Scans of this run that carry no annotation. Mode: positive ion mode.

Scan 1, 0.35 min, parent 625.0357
strong (>30%): 622.0288
medium (5-30%): 540.0061 623.0316
weak (<5%): 393.9707 455.9872 475.9937 477.9896 558.0167

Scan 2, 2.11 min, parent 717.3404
strong (>30%): 343.1255 717.3420
medium (5-30%): 226.0822 229.0827 244.0939 258.1439 276.1578 298.0978 325.1527 344.1312 375.2245 414.1985 442.1930 443.1949

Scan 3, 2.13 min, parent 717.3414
strong (>30%): 229.0823 343.1258 717.3384
medium (5-30%): 226.0815 244.0907 258.1415 276.1577 344.1368 345.1276 414.1949 442.1949 489.2643
weak (<5%): 147.1141

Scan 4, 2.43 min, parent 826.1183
strong (>30%): 188.0708 622.0283
medium (5-30%): 205.0974 623.0319
weak (<5%): 146.0605 189.0742 624.0327

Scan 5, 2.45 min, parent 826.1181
strong (>30%): 188.0710 622.0285
medium (5-30%): 205.0976 623.0315
weak (<5%): 146.0602 189.0737

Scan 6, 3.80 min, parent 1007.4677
strong (>30%): 515.2462 1007.4668
medium (5-30%): 223.1086 251.1031 380.1465 398.1677 493.2303 497.2362 498.2218 516.2493 628.3295 890.3887
weak (<5%): 381.1492 517.2529

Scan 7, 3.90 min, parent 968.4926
strong (>30%): 227.1038 288.1196 340.1873 453.2718 568.2974 681.3815 682.3845 740.3832 968.4932
medium (5-30%): 341.1902 401.2032 455.2140 569.3027 653.3873

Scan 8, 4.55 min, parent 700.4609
strong (>30%): 159.1125 187.1082 286.1767 456.2840
medium (5-30%): 86.0975 171.1127 270.1819 284.1971 339.2025 357.2132 399.2607 415.2914 438.2715 569.3658

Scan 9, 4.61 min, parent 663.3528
strong (>30%): 86.0967 205.0979 215.0859 233.0960 318.1822 328.1689 346.1797
medium (5-30%): 120.0800 188.0710 199.1808 215.1405 329.1729 431.2654 459.2632

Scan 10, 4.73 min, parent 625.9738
strong (>30%): 623.0317
medium (5-30%): 120.0811 541.0112 622.0280 624.0334
weak (<5%): 86.0973 183.1494 184.0723 217.1365 342.2399 477.9904 478.9967 540.0113 559.0178

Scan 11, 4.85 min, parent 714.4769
strong (>30%): 86.0974 187.1090 270.1823 286.1775 456.2820
medium (5-30%): 146.1167 159.1128 213.1596 339.2035 355.2732 357.2094 438.2760 551.3566 569.3640

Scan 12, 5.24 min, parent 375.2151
strong (>30%): 375.2138
medium (5-30%): 85.0296 93.0716 107.0493 110.0702 117.0701 129.0710 131.0841 143.0869 145.0505 145.1012 149.0956 184.0757 373.2182

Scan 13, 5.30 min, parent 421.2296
strong (>30%): 347.1923 421.2287
medium (5-30%): 104.9678 122.9795 184.0744 348.1971 402.2616 419.2383
weak (<5%): 81.0693 95.0853 102.9521 104.1073 121.9702 403.2784

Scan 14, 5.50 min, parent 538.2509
strong (>30%): 538.2519
medium (5-30%): 502.2285 520.2406
weak (<5%): 86.0961 159.0859 184.0747 503.2332 518.1929 520.1890 521.2429 522.2429 523.2454 529.2538 536.2390

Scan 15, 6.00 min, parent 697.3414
strong (>30%): 697.3408
medium (5-30%): 184.0744 535.2895
weak (<5%): 104.1065 347.0935 357.1568 357.2039 401.2299 405.2545 438.2648 536.2954 554.3875 695.3652

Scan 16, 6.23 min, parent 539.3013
strong (>30%): 184.0736
medium (5-30%): 441.3339 442.3370 459.3446 460.3481
weak (<5%): 86.0970 125.0001 185.0771

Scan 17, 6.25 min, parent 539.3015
strong (>30%): 184.0738 441.3342 459.3450
medium (5-30%): 442.3372 460.3477
weak (<5%): 86.0967 125.0001 185.0774 423.3242 461.3511

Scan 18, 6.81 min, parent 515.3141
strong (>30%): 104.1073 459.2488
medium (5-30%): 146.9821 313.2743 460.2516
weak (<5%): 86.0970 184.0746 314.2792 415.2247 478.3304

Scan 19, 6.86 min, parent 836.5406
strong (>30%): 459.2487 518.3218
medium (5-30%): 104.1072 460.2527 519.3246 520.3290

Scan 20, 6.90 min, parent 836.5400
strong (>30%): 459.2492 518.3223
medium (5-30%): 104.1072 460.2532 519.3258
weak (<5%): 86.0964 313.2744 516.3413 520.2672 520.3287

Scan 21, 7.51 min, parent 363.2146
strong (>30%): 363.2143
medium (5-30%): 93.0698 95.0883 107.0866 119.0886 131.0858 133.0997 145.1004 149.1329 361.2413
weak (<5%): 109.1015 123.1164 136.1220 171.1202

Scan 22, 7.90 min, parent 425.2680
strong (>30%): 425.2669
medium (5-30%): 120.0818 166.0861 367.1905

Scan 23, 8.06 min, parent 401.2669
strong (>30%): 401.2654
medium (5-30%): 95.0852 105.0706 135.1161 137.0453 157.1008 159.1152 161.1355 183.1188 185.1319 211.1519 229.1968 269.2260 399.2162

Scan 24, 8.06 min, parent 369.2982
strong (>30%): 369.2986
medium (5-30%): 266.2835
weak (<5%): 324.2707 367.2839

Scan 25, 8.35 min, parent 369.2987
strong (>30%): 369.2962
medium (5-30%): 86.0974 105.0707 119.0869 133.1025 165.1246 311.2396 329.2550 367.1975
weak (<5%): 109.1013 123.1188 132.1018

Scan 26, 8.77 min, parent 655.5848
strong (>30%): 339.2876
medium (5-30%): 109.1016 147.0804 340.2908
weak (<5%): 119.0860 135.0812 149.0960 157.1014 159.0812 161.0963 171.1173 173.1322 199.1477 213.1279

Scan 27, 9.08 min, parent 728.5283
strong (>30%): 728.5297
medium (5-30%): 184.0735 591.4941
weak (<5%): 137.0543 162.9057 237.1116 341.3073 367.3093 446.3473 592.4954 726.4695

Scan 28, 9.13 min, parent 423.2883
strong (>30%): 98.9844 155.0099
medium (5-30%): 156.0174 173.0955 184.8907 313.2762

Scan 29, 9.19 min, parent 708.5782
strong (>30%): 708.5774
medium (5-30%): 184.0717 524.4453 526.4879 591.4964 648.4288
weak (<5%): 244.2299 282.2767 498.3803 527.4838 544.4943 545.4926 592.4982 705.5123

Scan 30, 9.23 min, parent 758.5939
strong (>30%): 758.5942
medium (5-30%): 755.5039
weak (<5%): 123.0424 184.0724 185.0809 456.3709 474.3829 475.3847 502.3476 520.3605 591.4974 641.4709 653.5069 756.5112

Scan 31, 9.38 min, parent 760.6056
strong (>30%): 760.6086
medium (5-30%): 184.0732 654.5117 758.5948
weak (<5%): 185.0779 365.3038 420.3494 456.3657 474.3798 504.3665 591.4928 653.5109 655.5120 757.5072

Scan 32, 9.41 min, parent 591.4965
strong (>30%): 589.2446 591.4968
medium (5-30%): 264.2673 290.2467 300.2912 485.2336 486.2367 513.2231 529.2192 545.2512 546.2569 588.2344 588.4478 589.4432

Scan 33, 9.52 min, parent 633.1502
strong (>30%): 633.1503
weak (<5%): 184.0743 223.0672 224.0695 286.0103 299.0615 346.2557 355.0705 356.0711 357.0697 631.4822

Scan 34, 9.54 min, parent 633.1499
strong (>30%): 633.1502
medium (5-30%): 357.0686
weak (<5%): 224.0702 285.0117 299.0605 355.0618 356.0758 631.3831 631.4336

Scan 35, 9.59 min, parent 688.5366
strong (>30%): 184.0736 264.2692 686.4497 686.9505
medium (5-30%): 185.0785 252.2707 265.2718 282.2796 490.4635 510.4899 685.5867
weak (<5%): 284.2956 478.4624 508.4699

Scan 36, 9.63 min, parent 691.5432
strong (>30%): 184.0737 510.4885 511.4941
medium (5-30%): 244.2269 264.2690 266.2854 284.2947 492.4781 512.4935 528.4985 529.5010
weak (<5%): 185.0775 265.2698 689.5162

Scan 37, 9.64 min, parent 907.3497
strong (>30%): 907.3492
weak (<5%): 184.0733 515.1964 736.6040 737.6127

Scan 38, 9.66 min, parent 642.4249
strong (>30%): 642.4278
medium (5-30%): 184.8915 257.2119 285.2430 640.4153 640.4542

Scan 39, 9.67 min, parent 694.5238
strong (>30%): 184.0738 694.5222
medium (5-30%): 185.0771
weak (<5%): 86.0965 125.0006 186.0783 226.9517 244.2257 284.2952 510.4938 511.4918 691.4684 691.5440

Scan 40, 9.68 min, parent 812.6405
strong (>30%): 812.6412
weak (<5%): 100.1120 184.0746 196.0762 264.2631 508.4028 522.3751 591.4884 756.5580 809.5508 810.4334 810.5560 810.6201

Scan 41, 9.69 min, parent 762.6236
strong (>30%): 760.6090 762.6241
weak (<5%): 184.0745 456.3669 474.3784 524.3896 591.4963 656.5275

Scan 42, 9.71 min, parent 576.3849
strong (>30%): 576.3850
medium (5-30%): 123.1165 184.0740
weak (<5%): 184.8900 573.4329 574.5438

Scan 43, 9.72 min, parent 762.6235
strong (>30%): 760.6091 762.6238
weak (<5%): 144.1029 456.3643 474.3788 591.4978 656.5337

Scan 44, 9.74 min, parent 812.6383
strong (>30%): 812.6412
medium (5-30%): 184.0732
weak (<5%): 90.9762 100.1111 144.1020 509.4136 522.3751 526.4097 591.4980 655.5258 809.4446 809.5459 810.5558 810.6127

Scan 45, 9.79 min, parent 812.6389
strong (>30%): 812.6397
medium (5-30%): 184.0721
weak (<5%): 144.1007 207.9966 264.2718 504.3811 526.4084 591.4994 618.5171 655.5423 809.5699 810.5436 810.6223

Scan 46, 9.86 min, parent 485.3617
strong (>30%): 485.3607
medium (5-30%): 184.8887 326.2860
weak (<5%): 208.0582 216.9243 268.3010 284.8159 327.2936 382.3666 483.3392

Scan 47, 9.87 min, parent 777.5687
strong (>30%): 774.5480 775.5529 777.5670
medium (5-30%): 134.0467 184.0720 283.0221 314.3101 362.2303 596.5135
weak (<5%): 200.9525

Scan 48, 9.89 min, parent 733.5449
strong (>30%): 733.5443
medium (5-30%): 184.0739 456.3670 474.3780 591.4951 731.5105
weak (<5%): 97.0646 144.0989 184.8893 226.9526 480.3637 592.5004 617.4984 629.5046

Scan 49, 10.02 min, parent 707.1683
strong (>30%): 707.1682
medium (5-30%): 184.0739 591.4978
weak (<5%): 138.9072 185.0773 200.9533 216.9220 225.0415 303.0261 355.0681 357.0695 373.1011 592.5037 705.3834

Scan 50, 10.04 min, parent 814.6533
strong (>30%): 814.6537
medium (5-30%): 591.4932 811.4603 812.6362
weak (<5%): 184.0732 264.2738 522.3785 592.4879 620.4325 632.5682 634.6108 811.5620 812.4650 812.5664

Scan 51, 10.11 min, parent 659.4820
strong (>30%): 184.0739 591.4960 592.4996
medium (5-30%): 90.9778 593.4996 657.4646 659.4809
weak (<5%): 158.9640

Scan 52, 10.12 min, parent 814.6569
strong (>30%): 591.4954 814.6551
medium (5-30%): 184.0730 811.4581 812.6406
weak (<5%): 216.9244 226.9475 264.2654 504.4371 592.4982 617.5199 657.5471 811.5538 812.4598

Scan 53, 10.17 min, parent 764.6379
strong (>30%): 764.6390
medium (5-30%): 658.5491 761.6055 762.6263
weak (<5%): 226.9504 258.2245 474.3796 591.5031 593.5084 659.5457 703.5411 760.6048 761.5406 762.5540

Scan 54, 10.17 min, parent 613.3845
strong (>30%): 613.3870
medium (5-30%): 542.4608 543.4659 550.4804 610.3419 611.4298
weak (<5%): 544.4705 611.3438

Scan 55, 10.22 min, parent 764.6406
strong (>30%): 764.6398
medium (5-30%): 282.2792 582.5466 658.5457 761.6090 762.6240
weak (<5%): 300.2895 474.3810 583.5473 600.5500 657.5529 659.5497 702.5254 762.5507

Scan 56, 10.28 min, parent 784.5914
strong (>30%): 784.5906
medium (5-30%): 683.5603
weak (<5%): 184.0742 206.8892 216.9203 218.9252 226.9570 550.4804 618.4816 618.5160 684.5599 725.5177 782.4864

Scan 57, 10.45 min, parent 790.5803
strong (>30%): 790.5806
weak (<5%): 158.9652 216.9253 218.9161 226.9564 348.2833 563.4512 563.4818 564.4691 591.4909 620.4368 621.4291 684.5670 788.6335

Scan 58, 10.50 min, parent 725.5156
strong (>30%): 725.5109
medium (5-30%): 82.9464 158.9655 184.8915 216.9227 218.9199 226.9523 352.9070 556.4623 557.4626 685.4393 686.4379 722.5015 723.5243

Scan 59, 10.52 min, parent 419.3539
strong (>30%): 153.0553
medium (5-30%): 80.9472 90.9764 154.0567 158.9642 417.2377 419.3520
weak (<5%): 184.8893

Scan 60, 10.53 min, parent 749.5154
strong (>30%): 749.5197
medium (5-30%): 216.9261 226.9543 285.2450 328.2836 469.2764 493.3304 495.3441 521.3070 522.3068 566.5532 620.4273 621.4322 679.4958

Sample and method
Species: Kyphosus
Instrument: maXis
Sample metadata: gut section: midgut 1; material: gut digesta; method: polar C18, ESI positive, DDA, maXis HD; extract: 50% MeOH/H2O
Title: Fishgut Samples from Kona June 2019
